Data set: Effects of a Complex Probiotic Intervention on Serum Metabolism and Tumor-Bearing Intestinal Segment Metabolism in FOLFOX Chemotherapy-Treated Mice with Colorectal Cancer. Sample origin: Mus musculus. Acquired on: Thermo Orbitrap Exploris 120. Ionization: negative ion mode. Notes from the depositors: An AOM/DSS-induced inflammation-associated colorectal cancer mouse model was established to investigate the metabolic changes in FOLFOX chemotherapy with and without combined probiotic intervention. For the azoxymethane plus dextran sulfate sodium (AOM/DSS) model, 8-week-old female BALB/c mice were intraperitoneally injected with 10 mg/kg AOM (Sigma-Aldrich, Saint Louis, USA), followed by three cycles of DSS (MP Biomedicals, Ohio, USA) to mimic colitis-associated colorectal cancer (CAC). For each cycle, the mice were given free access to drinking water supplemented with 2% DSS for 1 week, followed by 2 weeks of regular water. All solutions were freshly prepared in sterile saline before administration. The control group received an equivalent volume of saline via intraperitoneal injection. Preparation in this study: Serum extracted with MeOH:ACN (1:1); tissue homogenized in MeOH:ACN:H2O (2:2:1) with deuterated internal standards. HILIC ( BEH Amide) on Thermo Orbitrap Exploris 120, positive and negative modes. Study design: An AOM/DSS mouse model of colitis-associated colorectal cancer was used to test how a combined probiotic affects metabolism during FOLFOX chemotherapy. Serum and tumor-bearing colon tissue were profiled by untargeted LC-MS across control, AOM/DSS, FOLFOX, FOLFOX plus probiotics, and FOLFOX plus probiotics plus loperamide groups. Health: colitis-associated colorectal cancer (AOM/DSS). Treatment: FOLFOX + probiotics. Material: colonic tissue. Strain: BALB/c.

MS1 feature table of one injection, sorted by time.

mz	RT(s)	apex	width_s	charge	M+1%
497.287	52	5.6e5	23	-	-
297.982	52	2.2e5	4	-	-
171.986	52	1.8e5	18	-	-
302.048	52	1.4e5	5	-	-
83.013	52	1.1e5	41	-	-
495.271	52	1.1e5	27	-	-
366.985	52	9.5e4	3	-	-
331.053	52	8.9e4	7	-	-
788.520	52	5.8e4	11	-	-
415.178	52	5.3e4	7	-	-
251.005	52	5.3e4	7	-	-
111.008	53	4.6e5	25	-	-
675.296	53	1.5e5	5	-	-
673.282	53	1.2e5	5	-	-
392.032	53	7.6e4	22	-	-
400.072	53	7.5e4	17	-	-
122.024	53	6.9e4	16	-	-
674.315	53	6.9e4	3	-	-
270.934	53	6.7e4	14	-	-
143.071	53	6.3e4	12	-	-
121.991	53	6.2e4	29	-	-
568.248	53	3.9e5	6	1	21
565.274	53	3.7e5	6	1	28
584.222	53	3.0e5	6	1	22
581.248	53	2.3e5	5	-	-
157.994	53	1.2e5	23	-	-
182.031	53	1.1e5	17	-	-
271.074	53	1.0e5	3	-	-
267.072	53	8.0e4	14	-	-
87.045	53	7.8e4	10	-	-
166.983	53	7.1e4	16	-	-
270.046	53	7.1e4	6	-	-
123.056	53	5.8e4	6	-	-
257.986	53	5.3e4	3	-	-
481.255	54	4.3e5	6	1	27
154.947	54	3.8e5	23	-	-
255.046	54	1.5e5	29	-	-
270.945	54	1.0e5	19	-	-
669.200	54	9.8e4	5	-	-
196.993	54	9.6e4	20	-	-
653.225	54	6.5e4	3	-	-
257.077	55	4.8e5	4	-	-
117.055	55	3.9e5	5	-	-
320.072	55	3.5e5	4	-	-
237.061	55	2.2e5	24	-	-
265.055	55	1.5e5	12	-	-
290.943	55	1.5e5	17	-	-
255.011	55	1.3e5	18	-	-
368.082	55	1.1e5	12	-	-
283.057	55	7.6e4	6	-	-
101.060	55	5.1e4	9	-	-
469.256	55	1.3e5	5	-	-
288.928	55	1.1e5	19	-	-
84.951	55	6.9e4	23	-	-
258.046	55	5.5e4	14	-	-
337.121	56	8.8e4	5	-	-
174.992	56	8.2e4	21	-	-
214.996	56	6.0e4	9	-	-
383.093	56	5.9e4	6	-	-
479.276	57	5.6e5	34	-	-
205.028	57	3.1e5	19	-	-
207.952	57	2.9e5	18	-	-
169.011	57	2.6e5	19	-	-
223.926	57	1.2e5	18	-	-
118.022	57	1.1e5	14	-	-
764.519	57	1.1e5	19	-	-
400.117	57	7.6e4	3	-	-
267.992	57	6.6e4	11	-	-
193.025	57	6.6e4	17	-	-
240.035	58	6.3e5	16	-	-
139.026	58	1.1e5	21	-	-
105.019	58	1.1e5	14	-	-
217.970	58	9.5e4	16	-	-
254.960	58	8.2e4	16	-	-
249.025	58	8.0e4	18	-	-
262.954	58	5.5e4	7	-	-
263.890	58	5.3e4	10	-	-
281.088	58	2.0e5	3	-	-
199.022	58	1.7e5	18	-	-
259.042	58	1.6e5	12	-	-
97.029	58	1.5e5	12	-	-
201.996	58	1.4e5	19	-	-
181.011	58	1.0e5	16	-	-
127.014	58	9.4e4	19	-	-
335.038	58	9.3e4	11	-	-
323.072	58	8.9e4	15	-	-
351.055	58	8.4e4	10	-	-
238.994	58	6.8e4	10	-	-
302.947	58	6.5e4	7	-	-
243.051	58	6.4e4	10	-	-
337.235	58	6.1e4	15	-	-
393.881	58	5.7e4	7	-	-
257.006	58	5.3e4	6	-	-
324.073	59	3.7e5	8	1	16
171.040	59	1.5e5	14	-	-
187.959	59	9.2e4	16	-	-
217.878	59	8.4e4	9	-	-
138.019	59	8.4e4	27	-	-
117.954	59	7.8e4	15	-	-
328.033	59	7.8e4	3	-	-
232.978	59	7.2e4	18	-	-
95.013	59	6.2e4	8	-	-
455.240	59	5.4e4	3	-	-
85.029	60	3.9e5	27	-	-
159.965	60	3.1e5	15	-	-
173.118	60	3.0e5	6	-	-
433.845	60	2.8e5	10	-	-
223.019	60	2.2e5	22	-	-
449.819	60	1.9e5	11	-	-
206.974	60	1.6e5	15	-	-
480.279	60	1.5e5	34	-	-
275.016	60	1.1e5	9	-	-
218.005	60	1.0e5	22	-	-
339.198	60	9.3e4	28	-	-
175.024	60	9.1e4	23	-	-
153.016	60	9.0e4	10	-	-
299.005	60	8.5e4	12	-	-
232.924	60	8.5e4	22	-	-
401.897	60	6.4e4	6	-	-
95.952	60	5.4e4	10	-	-
190.025	60	5.3e4	10	-	-
183.986	60	5.2e4	13	-	-
225.963	60	5.1e4	5	-	-
202.071	60	7.1e5	4	-	-
131.034	60	5.0e5	26	-	-
265.067	60	4.1e5	4	-	-
236.991	60	2.4e5	18	-	-
417.871	60	2.3e5	9	-	-
222.951	60	1.5e5	11	-	-
332.894	60	1.3e5	12	-	-
262.092	60	1.3e5	4	-	-
560.860	60	6.9e4	8	-	-
112.040	60	6.6e4	7	-	-
123.056	60	6.0e4	6	-	-
286.057	60	6.0e4	15	-	-
494.832	60	5.1e4	6	-	-
146.973	60	5.0e4	3	-	-
231.943	61	2.3e5	12	-	-
164.937	61	1.0e5	17	-	-
180.029	61	1.0e5	19	-	-
459.909	61	8.9e4	11	-	-
316.920	61	8.8e4	11	-	-
475.883	61	8.4e4	10	-	-
247.917	61	7.7e4	10	-	-
126.905	61	7.6e4	18	-	-
241.032	61	7.3e4	7	-	-
319.063	61	7.0e4	11	-	-
92.025	61	5.9e4	17	-	-
435.843	61	5.4e4	5	-	-
147.962	61	5.0e4	6	-	-
244.896	62	3.8e5	10	-	-
245.894	62	2.6e5	11	-	-
101.980	62	2.3e5	18	-	-
161.913	62	2.2e5	18	-	-
158.988	62	1.9e5	26	-	-
534.796	62	1.5e5	10	-	-
518.822	62	1.4e5	10	-	-
297.152	62	1.3e5	27	-	-
198.903	62	9.4e4	6	-	-
502.848	62	9.1e4	9	-	-
550.770	62	9.0e4	8	-	-
143.020	62	6.1e4	14	-	-
110.024	62	5.8e4	10	-	-
603.799	62	5.2e4	4	-	-
465.793	62	5.2e4	5	-	-
243.898	62	6.0e5	11	-	-
219.977	62	2.5e5	19	-	-
203.999	62	1.2e5	18	-	-
364.842	62	7.7e4	9	-	-
235.973	63	1.9e5	21	-	-
353.232	63	1.4e5	7	-	-
465.245	63	1.1e5	3	-	-
348.867	63	1.1e5	10	-	-
234.975	63	8.9e4	17	-	-
265.977	63	8.0e4	7	-	-
283.027	63	6.3e4	10	-	-
209.968	64	2.3e5	5	-	-
382.039	64	1.4e5	3	-	-
126.987	64	1.2e5	4	-	-
111.031	64	1.2e5	32	-	-
390.852	64	8.4e4	3	-	-
248.079	64	7.1e4	15	-	-
167.009	64	6.6e4	16	-	-
391.283	64	6.5e4	3	-	-
209.066	65	5.1e5	4	-	-
385.016	65	3.9e5	4	-	-
406.826	65	1.1e5	5	-	-
114.934	65	1.0e5	27	-	-
95.976	65	7.8e4	20	-	-
316.034	65	5.9e4	15	-	-
357.997	65	4.2e5	3	-	-
400.989	65	3.3e5	4	-	-
373.971	65	2.9e5	3	-	-
366.133	65	2.7e5	4	-	-
132.946	65	2.6e5	4	-	-
118.969	65	2.2e5	4	-	-
192.958	65	1.6e5	4	-	-
194.056	65	1.0e5	34	-	-
138.970	65	8.9e4	25	-	-
186.983	65	8.6e4	3	-	-
413.162	65	7.8e4	3	-	-
159.939	65	7.6e4	5	-	-
127.026	65	6.0e4	19	-	-
241.011	66	6.2e5	7	-	-
303.137	66	5.0e5	4	-	-
223.996	66	4.6e5	5	-	-
134.047	66	4.0e5	3	-	-
224.067	66	3.8e5	6	-	-
446.238	66	3.8e5	4	-	-
137.917	66	3.7e5	3	-	-
340.079	66	3.6e5	4	-	-
198.907	66	2.6e5	3	-	-
180.016	66	2.1e5	19	-	-
248.034	66	2.0e5	40	-	-
238.048	66	2.0e5	3	-	-
160.935	66	1.8e5	16	-	-
212.040	66	1.8e5	9	-	-
339.113	66	1.6e5	3	-	-
176.981	66	1.4e5	5	-	-
258.054	66	1.2e5	6	-	-
195.944	66	1.2e5	3	-	-
196.001	66	1.2e5	4	-	-
144.001	66	1.1e5	13	-	-
168.913	66	9.7e4	3	-	-
226.980	66	9.3e4	4	-	-
256.030	66	9.2e4	4	-	-
432.222	66	9.1e4	11	-	-
149.903	66	8.3e4	5	-	-
230.997	66	7.4e4	3	-	-
123.902	66	6.0e4	8	-	-
97.004	66	5.4e4	3	-	-
597.302	67	5.6e5	6	1	25
297.073	67	5.2e5	23	-	-
206.042	67	4.6e5	4	-	-
171.888	67	3.3e5	3	-	-
254.067	67	3.2e5	24	-	-
166.860	67	2.8e5	3	-	-
168.857	67	2.7e5	3	-	-
795.549	67	2.7e5	6	-	-
820.559	67	2.7e5	5	-	-
150.886	67	2.5e5	3	-	-
796.545	67	2.5e5	5	-	-
152.883	67	2.5e5	3	-	-
182.834	67	2.2e5	3	-	-
844.559	67	2.1e5	5	-	-
173.885	67	2.1e5	3	-	-
243.027	67	1.7e5	3	-	-
369.227	67	1.5e5	19	-	-
342.076	67	1.4e5	3	-	-
818.542	67	1.4e5	4	-	-
167.834	67	1.2e5	3	-	-
494.287	67	1.2e5	30	-	-
405.203	67	1.2e5	4	-	-
153.868	67	1.2e5	29	-	-
261.054	67	1.1e5	3	-	-
329.232	67	1.1e5	8	-	-
485.090	67	1.1e5	3	-	-
817.533	67	1.0e5	4	-	-
770.530	67	9.9e4	3	-	-
166.835	67	9.5e4	3	-	-
846.566	67	9.1e4	4	-	-
790.538	67	8.9e4	3	-	-
180.077	67	7.8e4	5	-	-
160.841	67	7.2e4	4	-	-
124.983	67	3.1e5	3	-	-
367.044	67	1.8e5	3	-	-
194.905	67	9.9e4	3	-	-
118.001	67	9.8e4	3	-	-
98.966	67	8.5e4	3	-	-
317.224	68	8.6e4	9	-	-
97.965	69	3.6e5	7	-	-
200.056	69	2.0e5	4	-	-
281.014	69	1.3e5	7	-	-
158.938	69	9.5e4	39	-	-
846.349	69	9.1e4	4	-	-
846.015	69	1.2e5	5	-	-
834.010	69	1.2e5	4	-	-
383.483	69	1.1e5	5	-	-
327.484	69	8.9e4	4	-	-
703.672	69	7.6e4	3	-	-
409.984	70	2.2e5	4	-	-
872.672	70	2.1e5	5	-	-
328.483	70	1.8e5	5	-	-
834.674	70	1.7e5	3	-	-
927.673	70	1.6e5	4	-	-
1055.006	70	1.1e5	6	1	77
551.991	70	1.1e5	3	-	-
246.981	70	1.1e5	5	-	-
411.982	70	9.2e4	3	-	-
767.333	70	9.2e4	3	-	-
870.677	70	8.9e4	3	-	-
1104.517	70	8.6e4	3	-	-
764.670	70	8.2e4	3	-	-
320.064	70	8.0e4	5	-	-
1047.016	70	7.6e4	4	-	-
695.996	71	5.6e5	5	-	-
1052.012	71	5.0e5	5	1	56
1050.016	71	4.2e5	5	1	66
945.507	71	3.1e5	3	2	115
498.989	71	2.9e5	4	-	-
1015.345	71	2.2e5	4	-	-
783.003	71	2.2e5	4	1	58
1017.344	71	2.2e5	4	-	-
515.991	71	2.1e5	5	-	-
640.996	71	1.9e5	3	-	-
978.679	71	1.8e5	5	-	-
802.002	71	1.7e5	4	-	-
872.008	71	1.7e5	5	-	-
659.995	71	1.7e5	3	-	-
784.335	71	1.6e5	5	-	-
839.501	71	1.6e5	4	-	-
660.661	71	1.5e5	4	-	-
838.334	71	1.5e5	3	-	-
1048.019	71	1.3e5	5	-	-
782.337	71	1.3e5	5	-	-
99.962	71	1.3e5	6	-	-
517.322	71	1.2e5	3	-	-
640.331	71	1.2e5	4	-	-
1052.344	71	1.2e5	3	3	241
835.507	71	1.2e5	3	-	-
675.666	71	1.2e5	4	-	-
588.659	71	1.1e5	4	-	-
984.005	71	1.1e5	4	-	-
1011.761	71	1.1e5	3	-	-
943.344	71	1.1e5	4	-	-
676.332	71	1.1e5	4	-	-
108.919	71	1.1e5	5	-	-
946.750	71	1.0e5	3	-	-
410.983	71	1.0e5	3	-	-
553.323	71	9.9e4	3	-	-
427.652	71	9.4e4	3	-	-
929.006	71	9.3e4	3	-	-
597.493	71	9.2e4	4	-	-
436.486	71	9.1e4	4	-	-
357.980	71	9.1e4	4	-	-
731.331	71	8.8e4	4	-	-
488.491	71	7.8e4	3	-	-
765.336	71	7.2e4	3	-	-
1059.026	71	7.2e4	4	-	-
491.486	71	7.0e4	5	-	-
553.988	71	6.9e4	3	-	-
1064.020	71	6.7e4	5	-	-
1061.693	71	6.5e4	4	-	-
849.009	71	6.5e4	5	-	-
836.006	71	5.4e5	5	1	76
193.978	71	5.1e5	6	-	-
694.665	71	4.9e5	5	1	21
836.672	71	4.8e5	4	3	86
695.330	71	4.7e5	5	1	21
693.999	71	4.6e5	4	1	21
838.669	71	4.4e5	4	3	83
693.333	71	3.5e5	4	1	25
125.946	71	3.5e5	5	-	-
980.011	71	3.1e5	4	1	33
980.676	71	3.1e5	4	1	38
1050.681	71	2.8e5	4	3	97
873.339	71	2.7e5	4	-	-
979.345	71	2.6e5	5	1	38
837.505	71	2.5e5	3	-	-
785.000	71	2.5e5	4	1	41
499.654	71	2.4e5	4	-	-
329.481	71	2.4e5	5	-	-
783.669	71	2.2e5	3	-	-
356.981	71	2.1e5	5	-	-
1014.680	71	2.0e5	4	-	-
677.662	71	2.0e5	4	-	-
497.657	71	2.0e5	4	-	-
874.004	71	1.9e5	5	-	-
692.668	71	1.9e5	4	-	-
1018.010	71	1.9e5	4	-	-
355.983	71	1.9e5	5	-	-
1014.013	71	1.9e5	4	1	38
874.671	71	1.9e5	4	-	-
942.013	71	1.9e5	4	2	88
659.329	71	1.9e5	4	-	-
836.506	71	1.8e5	4	-	-
500.320	71	1.8e5	4	-	-
1016.679	71	1.8e5	4	-	-
785.666	71	1.7e5	4	-	-
301.981	71	1.7e5	5	-	-
517.988	71	1.7e5	5	-	-
697.993	71	1.7e5	4	-	-
641.661	71	1.7e5	5	-	-
801.336	71	1.6e5	3	-	-
658.664	71	1.6e5	4	-	-
944.676	71	1.6e5	3	3	213
978.014	71	1.5e5	5	-	-
875.335	71	1.5e5	4	-	-
927.008	71	1.5e5	5	-	-
730.000	71	1.5e5	4	-	-
354.984	71	1.5e5	5	-	-
1077.015	71	1.5e5	3	2	90
642.328	71	1.5e5	4	-	-
926.341	71	1.5e5	4	-	-
1104.017	71	1.5e5	3	-	-
731.998	71	1.4e5	3	-	-
871.341	71	1.4e5	4	-	-
800.671	71	1.4e5	4	-	-
1048.684	71	1.4e5	4	3	104
1033.014	71	1.4e5	4	-	-
